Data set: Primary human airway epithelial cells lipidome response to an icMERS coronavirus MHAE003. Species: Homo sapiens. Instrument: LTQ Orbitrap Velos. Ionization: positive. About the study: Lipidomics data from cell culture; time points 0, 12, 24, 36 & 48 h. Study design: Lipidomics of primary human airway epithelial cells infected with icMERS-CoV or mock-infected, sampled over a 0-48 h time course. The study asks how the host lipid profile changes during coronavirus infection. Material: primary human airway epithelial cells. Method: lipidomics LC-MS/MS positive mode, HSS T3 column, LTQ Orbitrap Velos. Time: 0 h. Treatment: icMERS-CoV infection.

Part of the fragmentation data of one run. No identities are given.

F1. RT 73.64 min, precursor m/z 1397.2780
++++ [over 50%]: 900.0240 / 1380.7522 / 733.8694 / 1390.0137 / 1146.4674 / 735.0699 / 1338.7396 / 788.1494 / 808.1427 / 793.8929 / 1145.3164 / 850.0690 / 1368.3060
+++ [20 to 50%]: 1049.7333 / 819.2026 / 1012.3058 / 836.2098 / 792.8627 / 1379.8014 / 821.9979 / 811.9473 / 1362.4690

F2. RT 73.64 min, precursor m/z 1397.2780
++++ [over 50%]: 1145.1318 / 1379.7390 / 821.8777 / 733.7646 / 837.1571
+++ [20 to 50%]: 792.9292 / 793.8597 / 1376.6692 / 732.8615 / 1336.6558 / 1328.3917 / 849.3505 / 822.8729 / 1029.1620 / 1378.5656 / 1357.7555 / 1350.6472 / 1028.3978 / 836.1798 / 809.9424 / 425.3556 / 838.9913

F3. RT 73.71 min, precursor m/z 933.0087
++++ [over 50%]: 916.2845 / 898.2339
+++ [20 to 50%]: 915.2928
++ [5 to 20%]: 880.2308 / 914.3734 / 633.8185 / 631.8073 / 605.8409 / 872.4617 / 870.4146 / 897.2179 / 577.6702 / 875.1302
+ [up to 5%]: 858.2457 / 878.0599 / 857.1807 / 873.2738 / 659.8385

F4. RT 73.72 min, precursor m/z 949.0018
++++ [over 50%]: 676.8506 / 650.8296 / 932.2491 / 578.7526
+++ [20 to 50%]: 678.9719 / 819.1265 / 649.8840 / 648.8989 / 933.1825 / 675.9431 / 577.7418 / 550.6736 / 549.7715 / 677.8726
++ [5 to 20%]: 704.9543 / 931.4730 / 647.9083 / 606.7772 / 563.7109 / 664.8682 / 551.7903 / 580.8227

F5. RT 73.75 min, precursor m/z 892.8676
++++ [over 50%]: 201.1272
++ [5 to 20%]: 202.1310 / 173.0957 / 219.1380 / 284.1682 / 531.1577 / 733.4150 / 624.0327 / 225.0772 / 376.4621 / 400.4191 / 835.1898 / 484.8218 / 741.2711 / 121.9407 / 142.8435 / 257.2888 / 106.1012 / 157.0784 / 100.9207

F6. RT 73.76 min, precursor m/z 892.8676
++++ [over 50%]: 875.0972 / 876.2104
+++ [20 to 50%]: 593.7230 / 619.8326 / 874.3729 / 832.9869 / 577.8023 / 201.2166 / 858.1853
++ [5 to 20%]: 857.2743 / 834.9580 / 605.8127 / 591.8137 / 821.0115 / 833.9143 / 814.7316 / 575.8411 / 621.8476 / 816.9291 / 751.9905 / 525.7864 / 579.8832

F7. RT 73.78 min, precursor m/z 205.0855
++++ [over 50%]: 149.1322
+++ [20 to 50%]: 163.1256 / 104.0788
++ [5 to 20%]: 110.9921 / 162.2132 / 159.2093 / 95.9987
+ [up to 5%]: 145.1820

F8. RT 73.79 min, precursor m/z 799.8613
++++ [over 50%]: 782.0813
++ [5 to 20%]: 668.9784 / 730.0593 / 631.9712 / 547.7217 / 645.9299 / 603.9744 / 674.0438 / 519.7821 / 659.9495 / 561.8613 / 617.9573 / 533.7898 / 782.9827 / 668.0449 / 687.9552 / 491.7362 / 716.0834 / 589.9233 / 698.0742 / 463.6806 / 505.7400

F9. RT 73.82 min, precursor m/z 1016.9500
++++ [over 50%]: 717.8899 / 716.8972 / 1000.2231
+++ [20 to 50%]: 689.8420 / 604.7427 / 688.8732 / 605.7214 / 661.8062 / 660.8257 / 715.9059
++ [5 to 20%]: 603.6920 / 687.8982 / 632.7725 / 633.8706 / 999.4681 / 659.8065 / 745.9514
+ [up to 5%]: 690.7741 / 982.2471

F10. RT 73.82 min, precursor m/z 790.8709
++++ [over 50%]: 790.8730
+++ [20 to 50%]: 184.0733
++ [5 to 20%]: 592.6740 / 300.3260 / 534.5968
+ [up to 5%]: 356.3892 / 772.8675 / 286.3102 / 185.0776 / 605.5522 / 282.3185

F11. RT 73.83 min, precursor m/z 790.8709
++++ [over 50%]: 592.8649 / 774.0319 / 605.7343
+++ [20 to 50%]: 772.9985
++ [5 to 20%]: 772.2026 / 534.7409 / 184.1894

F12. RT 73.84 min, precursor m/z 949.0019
++++ [over 50%]: 931.0802 / 677.8540
+++ [20 to 50%]: 675.8894 / 592.8685 / 932.0446 / 649.7952 / 549.6722 / 914.1959 / 896.2764
++ [5 to 20%]: 884.2412 / 663.8682 / 647.8770 / 577.7295 / 866.2438 / 563.6704 / 689.8961 / 886.2050 / 890.0541 / 691.9653 / 703.9739 / 535.6557 / 678.8907

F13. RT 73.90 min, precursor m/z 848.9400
++++ [over 50%]: 830.4596
+++ [20 to 50%]: 592.0803
++ [5 to 20%]: 536.0101 / 591.0963 / 535.0225

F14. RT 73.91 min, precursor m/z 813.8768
++++ [over 50%]: 796.0752
++ [5 to 20%]: 631.8823 / 184.0780 / 758.0397 / 687.9784 / 519.7766 / 673.9629 / 716.0085 / 617.8892 / 603.8467 / 575.8134 / 729.9891 / 561.9081 / 645.8768 / 547.8296 / 533.7527 / 660.0571 / 701.9402 / 589.8521 / 743.9897 / 491.7634 / 755.9662

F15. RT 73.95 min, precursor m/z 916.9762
++++ [over 50%]: 882.2368
+++ [20 to 50%]: 900.2305
++ [5 to 20%]: 899.1708 / 864.1564 / 594.9127 / 650.9228
+ [up to 5%]: 881.2657

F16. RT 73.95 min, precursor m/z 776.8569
++++ [over 50%]: 760.0370
+++ [20 to 50%]: 759.0093
+ [up to 5%]: 594.9780

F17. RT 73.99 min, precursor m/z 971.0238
++++ [over 50%]: 954.0135 / 123.1170 / 109.1014 / 95.0856 / 97.1011 / 919.1239
+++ [20 to 50%]: 177.2218 / 803.9700 / 175.8562 / 835.7345 / 953.0315 / 199.9083 / 141.0984 / 136.9501 / 481.9303

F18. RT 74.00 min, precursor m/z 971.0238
++++ [over 50%]: 955.2491 / 954.3086
+++ [20 to 50%]: 688.8167
++ [5 to 20%]: 953.3032 / 687.8472 / 936.3110 / 937.2927 / 603.8044 / 689.8622 / 620.8079 / 715.9231 / 912.3175 / 914.2515
+ [up to 5%]: 604.7999

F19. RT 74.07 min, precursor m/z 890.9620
++++ [over 50%]: 874.1597
++ [5 to 20%]: 873.2184 / 872.3669 / 856.1786

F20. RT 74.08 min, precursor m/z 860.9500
++++ [over 50%]: 844.1735 / 843.3167
++ [5 to 20%]: 842.5386 / 576.8004 / 548.6533 / 577.8567 / 650.9512
+ [up to 5%]: 801.3237 / 825.1644 / 604.8497

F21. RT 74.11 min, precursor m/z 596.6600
++++ [over 50%]: 357.3917 / 358.3953
+++ [20 to 50%]: 356.3892
++ [5 to 20%]: 577.6438
+ [up to 5%]: 353.3937 / 177.0188 / 482.4642 / 118.8652 / 482.3723

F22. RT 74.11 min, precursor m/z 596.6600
++++ [over 50%]: 359.1234
+++ [20 to 50%]: 578.7501 / 578.0239 / 579.7139
++ [5 to 20%]: 442.6923 / 441.6750 / 538.5985 / 536.4544

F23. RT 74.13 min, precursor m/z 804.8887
++++ [over 50%]: 300.3258
+++ [20 to 50%]: 804.8890 / 296.3310
++ [5 to 20%]: 282.3155 / 786.8780 / 272.2947 / 328.3571
+ [up to 5%]: 184.0732 / 356.3884

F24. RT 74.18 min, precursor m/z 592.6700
++++ [over 50%]: 592.9298
++ [5 to 20%]: 592.1059

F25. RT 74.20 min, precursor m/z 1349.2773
++++ [over 50%]: 1331.8114
+++ [20 to 50%]: 1331.1060 / 1332.8296
++ [5 to 20%]: 1289.5789 / 787.8872 / 763.1160 / 737.0094 / 1314.4065 / 605.4568 / 1231.6852 / 1342.6775 / 1301.8507 / 1205.6534 / 789.0807 / 1290.8145 / 1318.3718 / 1271.3218 / 1248.4786 / 715.8522 / 1312.7372 / 1207.5406 / 1307.9066

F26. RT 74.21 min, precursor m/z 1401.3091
++++ [over 50%]: 1384.9604 / 1384.0204 / 1313.9191
+++ [20 to 50%]: 1342.6772 / 1345.8118 / 1356.7761 / 1314.9065 / 740.8618 / 798.1481 / 1346.9001 / 968.1207
++ [5 to 20%]: 1341.6818 / 1150.0823 / 582.7766 / 957.7882 / 1325.0028 / 1245.3199 / 1129.9075 / 801.8226 / 1288.4138 / 1357.7584 / 686.8588

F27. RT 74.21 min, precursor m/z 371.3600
++++ [over 50%]: 371.3578
+++ [20 to 50%]: 195.0357
++ [5 to 20%]: 116.9679
+ [up to 5%]: 268.9488 / 148.1201 / 162.1358 / 147.1160 / 310.9951

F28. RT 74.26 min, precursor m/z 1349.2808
++++ [over 50%]: 1333.7489 / 1332.9020
+++ [20 to 50%]: 764.9414 / 792.9991 / 1308.6112
++ [5 to 20%]: 848.0179 / 846.2021 / 1276.6296 / 605.7554 / 751.0052 / 1319.7112 / 1049.5134 / 1301.5695 / 462.4605 / 294.7090 / 737.0068 / 962.5350 / 1007.2645 / 1298.6091 / 983.5858 / 1061.2010 / 1307.3032

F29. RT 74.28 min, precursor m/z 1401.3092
++++ [over 50%]: 1383.8236 / 1382.9392 / 1384.7898
+++ [20 to 50%]: 1275.0123 / 1158.3187 / 1343.5769 / 1074.3158 / 1341.8549 / 816.7858 / 1355.5492 / 815.1533 / 922.3544 / 1148.1105 / 1272.6671 / 1366.5955 / 1372.1008 / 1271.7362 / 1247.6659 / 1312.7112 / 1373.0834 / 801.1013 / 1161.9077

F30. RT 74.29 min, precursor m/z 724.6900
++++ [over 50%]: 369.4276 / 707.7477 / 706.8676
+++ [20 to 50%]: 666.7025 / 706.1929
++ [5 to 20%]: 634.8779 / 681.9835 / 468.5662 / 664.7163 / 390.3857 / 688.7970 / 716.1466 / 667.7698 / 606.7875 / 634.0870 / 689.8738 / 646.7332 / 695.5389 / 605.9180 / 650.9766 / 578.0449 / 662.9084

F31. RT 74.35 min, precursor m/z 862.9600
++++ [over 50%]: 846.2321 / 845.3116
+++ [20 to 50%]: 844.2360
++ [5 to 20%]: 606.9719 / 789.3153 / 591.0005 / 595.8852 / 577.8219 / 803.0188 / 534.7940

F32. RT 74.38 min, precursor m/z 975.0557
++++ [over 50%]: 940.2413 / 958.2877
+++ [20 to 50%]: 957.4833 / 675.8434
++ [5 to 20%]: 922.3508 / 651.8743 / 941.0858 / 718.0553
+ [up to 5%]: 899.0708 / 916.0183

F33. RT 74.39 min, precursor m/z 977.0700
++++ [over 50%]: 959.3210
++ [5 to 20%]: 942.3441 / 960.3315 / 941.3984

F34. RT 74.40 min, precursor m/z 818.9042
++++ [over 50%]: 802.0714 / 801.0354
++ [5 to 20%]: 633.7947 / 562.8228 / 773.1664 / 184.0811

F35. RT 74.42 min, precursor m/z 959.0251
++++ [over 50%]: 924.2985
+++ [20 to 50%]: 942.2998
++ [5 to 20%]: 941.3920 / 906.2241 / 923.5593

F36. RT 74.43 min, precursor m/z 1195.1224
++++ [over 50%]: 1178.5305 / 1179.4666
++ [5 to 20%]: 1136.6276 / 1038.1158 / 1177.7926 / 1140.5583 / 1122.5842 / 1138.5559 / 1008.3264 / 1066.4513 / 520.8165 / 1055.4999 / 850.1282 / 831.4388 / 1149.7574 / 1152.0184 / 872.3102 / 1168.7561 / 1163.5161 / 1108.8264 / 1137.4011 / 826.9236

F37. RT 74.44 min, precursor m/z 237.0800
++++ [over 50%]: 195.0360
+++ [20 to 50%]: 116.9681
++ [5 to 20%]: 237.0830

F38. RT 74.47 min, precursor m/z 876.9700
++++ [over 50%]: 876.9746
+++ [20 to 50%]: 563.6324 / 857.9628 / 619.6957 / 591.6642 / 562.6297
++ [5 to 20%]: 858.9655 / 590.6611 / 618.6920 / 564.6364 / 620.6989 / 592.6672 / 647.7266 / 352.3943 / 296.3316 / 353.3977 / 324.3630
+ [up to 5%]: 567.6273 / 325.3665 / 297.3350 / 549.6173 / 623.6893

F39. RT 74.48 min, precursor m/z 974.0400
++++ [over 50%]: 217.1221 / 323.3302 / 956.0388 / 876.9617 / 97.1010 / 650.7252
+++ [20 to 50%]: 619.2833 / 133.0221 / 681.4741 / 811.3103 / 542.3107 / 464.3314 / 123.1602 / 209.8777 / 364.0503 / 527.6284

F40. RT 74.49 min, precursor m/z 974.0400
++++ [over 50%]: 957.2714 / 939.3304
+++ [20 to 50%]: 956.3674 / 955.5751
++ [5 to 20%]: 921.2725 / 651.0008 / 914.2324 / 915.1708 / 717.0466 / 648.8744 / 938.3524
+ [up to 5%]: 718.0201 / 901.2405 / 918.2668 / 927.3633

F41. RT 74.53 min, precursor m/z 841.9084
++++ [over 50%]: 824.1199
++ [5 to 20%]: 631.9158 / 825.2139 / 687.9885 / 758.0731 / 617.9066 / 702.0245 / 575.8710 / 716.0952 / 184.0850 / 744.0098 / 603.9321 / 730.1033 / 674.0275 / 589.8464 / 786.1478 / 421.6635 / 772.1696 / 645.9156 / 547.8053 / 505.8198 / 519.8392

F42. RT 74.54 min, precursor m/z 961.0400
++++ [over 50%]: 926.2584 / 944.2300
+++ [20 to 50%]: 943.4597
++ [5 to 20%]: 908.3466 / 925.3258
+ [up to 5%]: 942.4073

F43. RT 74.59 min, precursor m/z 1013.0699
++++ [over 50%]: 996.3213
+++ [20 to 50%]: 997.3073
++ [5 to 20%]: 979.3103 / 956.0756 / 953.9696 / 978.3275 / 958.2725 / 971.5824
+ [up to 5%]: 982.3344 / 954.7924 / 938.3582

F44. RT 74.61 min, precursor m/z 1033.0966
++++ [over 50%]: 1015.3209
+++ [20 to 50%]: 1000.1313 / 1016.2843
++ [5 to 20%]: 968.4089 / 970.4136 / 734.0378 / 991.3920 / 984.2328 / 977.2781 / 973.2120 / 980.4185 / 998.4471 / 663.9158 / 926.2114 / 759.0580 / 976.4152 / 732.9860 / 974.3474 / 606.8164 / 982.3739 / 705.0510 / 988.2633

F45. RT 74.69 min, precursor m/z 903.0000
++++ [over 50%]: 886.2056 / 885.3588
+++ [20 to 50%]: 603.7094
++ [5 to 20%]: 666.9498 / 884.2594 / 594.8965 / 666.0195 / 845.0964 / 868.1481
+ [up to 5%]: 843.2388 / 547.8572

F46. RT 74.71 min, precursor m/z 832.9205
++++ [over 50%]: 816.2211 / 815.1757
+++ [20 to 50%]: 356.4008
++ [5 to 20%]: 355.1366 / 814.1809 / 552.9089 / 788.1034 / 797.6261 / 773.1412
+ [up to 5%]: 817.2347 / 281.1367 / 648.0142

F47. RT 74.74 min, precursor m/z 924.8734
++++ [over 50%]: 907.1963
+++ [20 to 50%]: 906.2505 / 865.1016 / 651.8346 / 908.1516
++ [5 to 20%]: 866.1862 / 867.1965 / 625.9337 / 868.1390 / 896.0516 / 893.3019 / 897.3910 / 855.1599 / 852.5369 / 601.6511 / 916.7059 / 881.1538 / 846.9807 / 869.2528 / 864.1554
+ [up to 5%]: 768.9569 / 840.0315

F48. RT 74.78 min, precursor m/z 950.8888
++++ [over 50%]: 677.8478 / 933.2257
+++ [20 to 50%]: 651.9070 / 649.9078 / 932.2833 / 934.1567
++ [5 to 20%]: 866.0442 / 834.2573 / 916.2579 / 892.3728 / 691.9435 / 891.3989 / 706.0215 / 833.1501 / 565.7345 / 894.3209 / 626.1522 / 922.1627 / 923.3246 / 820.2493 / 904.3206 / 664.0007

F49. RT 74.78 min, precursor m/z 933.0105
++++ [over 50%]: 201.1263 / 300.3245
+++ [20 to 50%]: 109.1016 / 95.0844 / 914.9971 / 356.3853 / 751.3984 / 259.2026 / 306.2403 / 625.8090 / 270.3340 / 438.9716 / 558.0398 / 674.3345 / 698.3256 / 665.9024 / 394.3486 / 260.1061 / 280.3490 / 181.8041

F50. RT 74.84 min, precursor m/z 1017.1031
++++ [over 50%]: 999.3163 / 1000.3672
+++ [20 to 50%]: 982.4498 / 964.2454
++ [5 to 20%]: 957.0149 / 987.5768 / 981.1575 / 1001.3081 / 975.8545 / 961.2273 / 563.8156 / 716.0205 / 941.6051 / 983.4539 / 693.9984
+ [up to 5%]: 960.3914 / 958.0687 / 868.2719 / 774.2299 / 719.8529 / 887.7008 / 944.9663

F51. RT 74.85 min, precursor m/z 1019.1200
++++ [over 50%]: 95.0854 / 863.1551 / 97.0738 / 419.6573 / 612.7926 / 249.2684 / 244.1995 / 123.9724 / 124.1064 / 92.0551 / 159.9523

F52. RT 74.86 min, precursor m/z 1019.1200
++++ [over 50%]: 1001.3524
++ [5 to 20%]: 745.9584 / 717.9708 / 983.3741 / 984.3958 / 579.7684 / 1002.1837 / 689.8776 / 551.7601
+ [up to 5%]: 605.8379 / 635.7938 / 607.8824

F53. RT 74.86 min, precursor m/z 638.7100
++++ [over 50%]: 638.7089
+++ [20 to 50%]: 353.3972 / 325.3660 / 619.6947 / 324.3625 / 352.3938
++ [5 to 20%]: 620.6985 / 354.4001 / 326.3691
+ [up to 5%]: 329.3605 / 357.3921 / 328.3572 / 356.3888 / 381.4292 / 297.3349 / 296.3310 / 339.3813

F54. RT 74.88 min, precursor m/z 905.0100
++++ [over 50%]: 905.0167
++ [5 to 20%]: 885.9847 / 591.6674 / 595.6544 / 605.5569 / 171.1121 / 648.5845
+ [up to 5%]: 356.3914 / 647.7238 / 590.6546 / 594.6586 / 184.0730 / 109.1010 / 547.2548 / 486.3103 / 466.7171 / 742.2427 / 389.8549 / 194.8029 / 642.9653 / 742.7824 / 454.7831

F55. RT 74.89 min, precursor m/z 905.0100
++++ [over 50%]: 888.1877
+++ [20 to 50%]: 887.3639 / 605.8280
++ [5 to 20%]: 886.4594 / 603.7122 / 604.9606 / 847.0088
+ [up to 5%]: 647.7837

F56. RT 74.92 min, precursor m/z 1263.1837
++++ [over 50%]: 1246.6361
+++ [20 to 50%]: 1245.7877
++ [5 to 20%]: 1244.6228 / 1008.1200 / 1203.8529 / 1206.6444 / 601.8660 / 1122.4324 / 1150.3309
+ [up to 5%]: 1233.3262 / 1235.6544 / 1152.4082 / 1124.3207 / 613.8090 / 954.3226 / 1191.6606 / 818.0820 / 816.0618 / 1090.3660 / 1096.3800 / 806.0674

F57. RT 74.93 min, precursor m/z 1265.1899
++++ [over 50%]: 1248.6412 / 1247.7147
+++ [20 to 50%]: 1246.7352 / 605.8650
++ [5 to 20%]: 1206.7976 / 913.1783 / 1098.6559 / 1042.2109 / 1092.5792 / 1207.6484 / 982.3861 / 710.1174 / 549.7764 / 948.6321 / 1164.6837 / 433.4839 / 442.6806 / 1191.7245 / 704.7585 / 1078.6614 / 1138.4159 / 1024.3191

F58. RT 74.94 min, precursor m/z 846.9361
++++ [over 50%]: 846.9369
+++ [20 to 50%]: 590.6599
++ [5 to 20%]: 534.5970 / 828.9246 / 184.0734
+ [up to 5%]: 296.3313 / 300.3262 / 594.6542 / 562.6291 / 356.3889 / 576.6444 / 352.3934 / 538.5897 / 520.5814

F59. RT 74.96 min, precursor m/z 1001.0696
++++ [over 50%]: 184.0726 / 538.5877
+++ [20 to 50%]: 575.3345 / 226.1777 / 123.1180 / 206.7638 / 177.1145 / 407.4419 / 585.7079 / 943.0021 / 110.9962 / 106.9128 / 179.0173 / 432.4830 / 126.1517 / 440.9217 / 186.7835 / 201.1456 / 177.9359 / 251.0553 / 512.9572 / 99.0889

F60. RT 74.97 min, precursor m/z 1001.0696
++++ [over 50%]: 966.3492 / 983.2996
+++ [20 to 50%]: 984.3000
++ [5 to 20%]: 927.3391 / 948.1495 / 538.8397 / 941.2131 / 964.8273 / 985.0814
+ [up to 5%]: 928.3107

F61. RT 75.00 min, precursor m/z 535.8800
++++ [over 50%]: 476.8701 / 417.8571
+++ [20 to 50%]: 299.0616 / 281.0510
++ [5 to 20%]: 415.0361 / 320.9193 / 149.0448 / 451.8625 / 358.8430 / 434.8600 / 322.9142 / 392.8510 / 302.9084 / 475.8741 / 494.8813 / 167.0554 / 359.0274
+ [up to 5%]: 433.8502 / 344.9759 / 419.8540 / 304.9041 / 221.0839

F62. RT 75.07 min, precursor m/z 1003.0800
++++ [over 50%]: 986.2772 / 968.2996 / 985.3562
++ [5 to 20%]: 943.1884 / 929.3336 / 950.3457 / 967.1716 / 945.3680 / 986.9464 / 968.9424 / 930.2736 / 942.3643 / 539.7922 / 745.1124 / 961.3812 / 919.1411 / 944.5332
+ [up to 5%]: 635.9767

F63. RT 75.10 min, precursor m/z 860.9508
++++ [over 50%]: 860.9495 / 300.3257
+++ [20 to 50%]: 356.3885 / 184.0731
++ [5 to 20%]: 282.3154 / 338.3771
+ [up to 5%]: 328.3576 / 111.1160 / 266.2530 / 842.9409
